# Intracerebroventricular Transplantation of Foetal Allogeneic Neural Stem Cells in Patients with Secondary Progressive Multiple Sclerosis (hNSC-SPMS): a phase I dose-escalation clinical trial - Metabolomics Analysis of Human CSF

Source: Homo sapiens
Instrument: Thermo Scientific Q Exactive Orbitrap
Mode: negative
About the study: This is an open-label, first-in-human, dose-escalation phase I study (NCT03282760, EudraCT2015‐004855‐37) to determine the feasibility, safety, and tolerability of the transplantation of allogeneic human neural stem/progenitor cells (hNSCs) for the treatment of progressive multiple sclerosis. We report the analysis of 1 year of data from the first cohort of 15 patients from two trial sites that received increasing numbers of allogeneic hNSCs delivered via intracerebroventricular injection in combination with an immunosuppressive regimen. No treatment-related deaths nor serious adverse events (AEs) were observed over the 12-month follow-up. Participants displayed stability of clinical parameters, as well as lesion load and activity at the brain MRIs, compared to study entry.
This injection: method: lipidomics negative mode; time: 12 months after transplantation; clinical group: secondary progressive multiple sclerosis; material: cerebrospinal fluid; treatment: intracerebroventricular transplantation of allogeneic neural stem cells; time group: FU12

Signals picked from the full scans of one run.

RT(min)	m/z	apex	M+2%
4.58	182.1180	6.6e3	-
4.58	701.3342	2.0e4	-
4.58	414.1587	1.5e4	-
4.58	196.8422	1.1e4	-
4.58	130.8881	7.9e3	-
4.58	449.0621	7.6e3	-
4.59	183.1384	8.0e3	-
4.59	677.2893	6.9e3	-
4.60	485.0039	1.7e4	-
4.60	403.0006	1.5e4	-
4.60	257.8194	1.2e4	-
4.60	359.1504	1.1e4	-
4.60	297.2803	7.2e3	-
4.61	223.3767	1.6e4	-
4.61	353.2006	6.9e3	-
4.62	282.2523	1.3e4	-
4.62	129.0546	1.2e4	-
4.62	439.1533	8.8e3	-
4.62	704.5991	8.7e3	-
4.62	383.2295	7.7e3	-
4.62	289.0329	7.3e3	-
4.62	153.0218	7.0e3	-
4.62	283.1919	6.9e3	-
4.62	418.1961	1.4e4	-
4.62	527.2565	1.3e4	-
4.62	286.0004	9.4e3	-
4.63	454.2089	1.1e4	-
4.63	719.1499	8.8e3	-
4.63	391.1921	8.4e3	-
4.63	331.0197	7.1e3	-
4.64	255.8225	1.2e4	-
4.64	385.1729	9.6e3	-
4.64	747.1374	8.3e3	-
4.64	743.3807	7.4e3	-
4.65	241.1194	9.0e3	-
4.65	367.3585	6.6e3	-
4.65	519.2969	1.5e4	-
4.65	219.8454	1.5e4	-
4.65	243.1351	6.4e3	-
4.66	719.3445	1.5e4	-
4.66	292.2038	1.3e4	-
4.66	197.8075	9.9e3	-
4.66	453.2714	7.6e3	-
4.67	225.9265	4.5e4	-
4.67	473.2185	9.4e3	-
4.67	524.0811	8.3e3	-
4.67	585.2862	7.4e3	-
4.67	497.1678	9.2e3	-
4.68	130.8881	6.6e3	-
4.69	227.9732	8.8e3	-
4.69	173.9887	6.7e3	-
4.69	179.9549	3.4e4	-
4.69	195.9327	1.9e4	-
4.69	181.9521	1.8e4	-
4.69	320.9549	1.5e4	-
4.69	164.9623	1.4e4	-
4.69	192.9945	1.1e4	-
4.70	192.9582	5.6e4	-
4.70	203.9996	5.6e4	-
4.70	188.9713	3.3e4	-
4.70	162.9646	3.3e4	-
4.70	178.9423	2.1e4	-
4.70	194.9552	1.7e4	-
4.70	205.9614	1.6e4	-
4.70	374.9926	1.4e4	-
4.70	334.9706	1.4e4	-
4.70	279.0397	1.2e4	-
4.70	350.9734	1.2e4	-
4.70	306.9394	1.1e4	-
4.70	300.9904	9.5e3	-
4.70	320.9908	8.8e3	-
4.70	165.8365	8.5e3	-
4.70	207.0876	6.7e3	-
4.71	176.9804	9.1e4	49
4.71	222.9768	6.8e4	-
4.71	344.9995	6.3e4	-
4.71	219.9773	3.9e4	-
4.71	315.0065	3.5e4	-
4.71	330.9840	2.7e4	-
4.71	524.1125	2.1e4	-
4.71	304.9781	1.7e4	-
4.71	279.0760	1.3e4	-
4.71	223.9768	1.2e4	-
4.71	331.9966	1.1e4	-
4.71	205.9975	1.0e4	-
4.71	441.0183	8.4e3	-
4.71	247.0139	7.9e3	-
4.71	306.9755	7.7e3	-
4.72	343.0377	1.2e5	28
4.72	359.0154	9.3e4	12
4.72	329.0221	7.2e4	33
4.72	189.0069	6.3e4	-
4.72	188.0096	4.7e4	-
4.72	159.0141	4.0e4	-
4.72	157.0349	3.2e4	-
4.72	220.9958	2.6e4	-
4.72	364.9888	2.5e4	-
4.72	379.0045	2.3e4	-
4.72	224.9740	1.7e4	-
4.72	171.0143	1.4e4	-
4.72	317.0038	1.3e4	-
4.72	212.9477	1.3e4	-
4.72	258.9845	1.2e4	-
4.72	195.0178	1.2e4	-
4.72	274.9915	1.1e4	-
4.72	434.2187	9.1e3	-
4.72	269.0134	7.1e4	17
4.72	238.9898	4.4e4	-
4.72	237.9924	3.3e4	-
4.72	237.0289	3.3e4	-
4.72	194.9814	3.2e4	-
4.72	254.9977	2.5e4	-
4.72	318.9945	2.2e4	-
4.72	284.9910	2.1e4	-
4.72	289.0071	2.0e4	-
4.72	254.9488	2.0e4	-
4.72	386.9833	1.9e4	-
4.72	341.1096	1.7e4	-
4.72	425.0412	1.2e4	-
4.72	259.1219	1.2e4	-
4.73	283.0291	1.2e5	17
4.73	234.9759	1.0e5	-
4.73	236.9714	4.2e4	-
4.73	299.0066	3.9e4	-
4.73	238.8919	3.7e4	-
4.73	365.0324	3.2e4	-
4.73	178.9500	2.9e4	-
4.73	127.0001	2.6e4	-
4.73	351.0167	2.5e4	-
4.73	303.0229	2.3e4	-
4.73	172.9573	2.2e4	-
4.73	260.8740	2.2e4	-
4.73	260.9540	2.1e4	-
4.73	311.0018	2.0e4	-
4.73	215.0047	1.7e4	-
4.73	154.9465	1.6e4	-
4.73	161.0098	1.6e4	-
4.73	196.9940	1.5e4	-
4.73	243.0138	1.2e4	-
4.73	168.0020	1.0e4	-
4.73	174.9540	9.5e3	-
4.73	525.1124	9.3e3	-
4.73	194.9279	7.0e3	-
4.74	141.0523	3.9e4	-
4.74	200.9447	2.6e4	-
4.74	400.9990	2.4e4	-
4.74	291.0079	2.4e4	-
4.74	325.0172	1.9e4	-
4.74	142.0193	1.9e4	-
4.74	393.0049	1.8e4	-
4.74	373.0110	1.4e4	-
4.74	209.0042	1.4e4	-
4.74	257.0522	1.1e4	-
4.74	156.9900	9.7e3	-
4.74	171.0268	9.2e3	-
4.74	212.0927	5.6e3	-
4.76	240.1607	9.2e3	-
4.76	233.1296	8.0e3	-
4.76	254.1400	5.7e3	-
4.76	224.1483	5.6e3	-
4.76	282.9486	1.5e4	-
4.76	156.9801	1.1e4	-
4.76	199.0973	6.8e3	-
4.77	407.0204	1.2e4	-
4.77	226.1083	9.2e3	-
4.77	243.1352	7.7e3	-
4.77	238.1450	7.4e3	-
4.78	314.9691	1.0e4	-
4.78	263.0129	1.0e4	-
4.78	507.0856	8.0e3	-
4.78	295.2284	5.2e3	-
4.78	431.0331	1.0e4	-
4.78	159.9780	9.1e3	-
4.78	743.1941	7.7e3	-
4.78	286.2029	7.6e3	-
4.78	139.0754	6.0e3	-
4.78	243.1247	5.8e3	-
4.79	135.0472	1.8e4	-
4.79	327.1930	7.8e3	-
4.79	438.8281	7.2e3	-
4.79	191.1073	7.2e3	-
4.80	276.8747	1.3e4	-
4.80	392.0745	9.6e3	-
4.80	213.1131	8.9e3	-
4.80	285.2075	7.5e3	-
4.80	674.1290	7.2e3	-
4.80	510.1204	6.9e3	-
4.80	210.0664	6.8e3	-
4.80	184.1086	6.2e3	-
4.80	247.0178	1.9e4	-
4.80	341.2085	8.1e3	-
4.80	285.2711	7.7e3	-
4.80	270.1546	7.3e3	-
4.80	167.1182	7.3e3	-
4.80	525.1331	6.8e3	-
4.81	389.2915	3.5e4	-
4.81	449.0438	2.5e4	-
4.81	345.0159	1.4e4	-
4.81	611.1335	1.2e4	-
4.81	300.0441	1.1e4	-
4.81	747.1373	1.1e4	-
4.81	150.9879	1.0e4	-
4.81	433.1213	8.4e3	-
4.81	201.1492	7.6e3	-
4.81	155.0705	7.4e3	-
4.81	1279.9983	6.9e3	-
4.82	581.1048	2.5e4	40
4.82	656.1600	1.0e4	-
4.82	729.1785	9.8e3	-
4.82	377.0042	9.5e3	-
4.82	683.1728	9.3e3	-
4.82	279.2334	8.7e3	-
4.82	297.1824	7.8e3	-
4.82	551.0327	7.4e3	-
4.82	280.1669	7.3e3	-
4.82	139.0502	7.2e3	-
4.82	491.0907	6.6e3	-
4.83	449.0983	1.2e4	-
4.83	232.9655	9.4e3	-
4.83	317.0726	8.1e3	-
4.83	331.9593	7.7e3	-
4.83	316.0580	7.5e3	-
4.83	180.0660	7.2e3	-
4.83	368.9771	6.9e3	-
4.83	172.1417	6.5e3	-
4.83	146.0813	6.4e3	-
4.83	130.0862	6.2e3	-
4.83	671.1001	4.7e4	42
4.83	352.9823	8.6e3	-
4.83	448.0833	8.2e3	-
4.83	267.2333	7.8e3	-
4.83	243.0535	7.6e3	-
4.84	449.0621	1.0e4	-
4.84	232.0615	9.0e3	-
4.84	282.9952	7.1e3	-
4.84	253.1197	7.0e3	-
4.85	158.1259	7.1e3	-
4.85	180.1136	9.9e3	-
4.85	669.1209	9.9e3	-
4.85	417.3229	9.5e3	-
4.85	322.1777	6.1e3	-
4.85	222.9366	5.6e3	-
4.87	510.1194	6.6e3	-
4.87	130.0862	7.1e3	-
4.88	240.1356	6.7e3	-
4.89	189.0664	7.2e3	-
4.89	145.0761	7.1e3	-
4.90	365.0320	8.2e3	-
4.90	139.0753	7.4e3	-
4.90	179.0134	6.7e3	-
4.90	131.0702	5.7e3	-
4.91	242.8668	1.1e4	-
4.91	176.8946	5.7e3	-
4.91	198.8969	8.4e3	-
4.91	376.9070	8.1e3	-
4.91	582.1413	6.8e3	-
4.91	298.9495	6.0e3	-
4.93	179.1183	8.7e3	-
4.93	524.1121	6.3e3	-
4.94	272.8837	8.4e3	-
4.94	212.0928	6.8e3	-
4.94	729.1790	6.3e3	-
4.95	268.8605	8.8e3	-
4.95	241.1446	6.9e3	-
4.95	334.8967	6.5e3	-
4.96	191.1072	6.0e3	-
